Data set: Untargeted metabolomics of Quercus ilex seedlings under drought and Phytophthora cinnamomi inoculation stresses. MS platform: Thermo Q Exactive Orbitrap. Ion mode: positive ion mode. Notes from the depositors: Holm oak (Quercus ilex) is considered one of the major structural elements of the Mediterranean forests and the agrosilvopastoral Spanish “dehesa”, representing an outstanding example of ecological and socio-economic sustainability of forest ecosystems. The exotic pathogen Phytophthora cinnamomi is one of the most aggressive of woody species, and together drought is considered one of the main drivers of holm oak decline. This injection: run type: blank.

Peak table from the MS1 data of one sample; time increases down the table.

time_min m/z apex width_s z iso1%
9.40 152.0081 3.6e5 5 - -
9.41 281.2083 6.4e5 5 - -
9.41 199.0935 2.1e5 69 - -
9.41 200.2007 2.0e5 2 - -
9.41 283.1876 4.9e5 4 - -
9.41 567.2921 4.2e5 2 - -
9.41 220.1118 2.7e5 3 - -
9.41 231.0836 2.3e5 106 - -
9.42 116.9815 8.4e5 11 - -
9.42 255.1927 2.2e5 6 - -
9.42 255.1199 2.0e5 41 - -
9.42 349.1405 2.7e5 3 - -
9.42 185.0778 2.0e5 34 - -
9.43 116.9821 9.4e5 3 - -
9.43 149.0070 7.8e5 15 - -
9.43 161.0958 6.3e5 5 - -
9.43 159.1165 3.9e5 3 - -
9.43 381.2031 3.0e5 3 - -
9.43 207.1741 2.4e5 12 - -
9.43 116.9926 2.0e5 14 - -
9.43 289.1770 1.7e6 3 1 16
9.43 201.0884 4.2e5 3 - -
9.43 295.2243 2.5e5 53 - -
9.43 186.0451 2.5e5 206 - -
9.43 146.9119 2.1e5 30 - -
9.45 323.2553 2.1e5 10 - -
9.45 143.0355 3.2e5 5 - -
9.45 183.0986 2.7e5 57 - -
9.46 149.0201 3.3e5 10 - -
9.46 152.0081 3.1e5 3 - -
9.46 327.2504 2.7e5 12 - -
9.46 337.2709 2.7e5 20 - -
9.46 201.0729 2.3e5 75 - -
9.46 267.1716 1.5e6 2 1 13
9.46 116.9821 8.1e5 2 - -
9.46 211.1089 2.7e5 2 - -
9.46 109.0637 1.9e5 5 - -
9.47 214.2526 3.3e5 4 - -
9.47 326.2452 2.7e5 2 - -
9.47 381.2607 2.0e5 4 - -
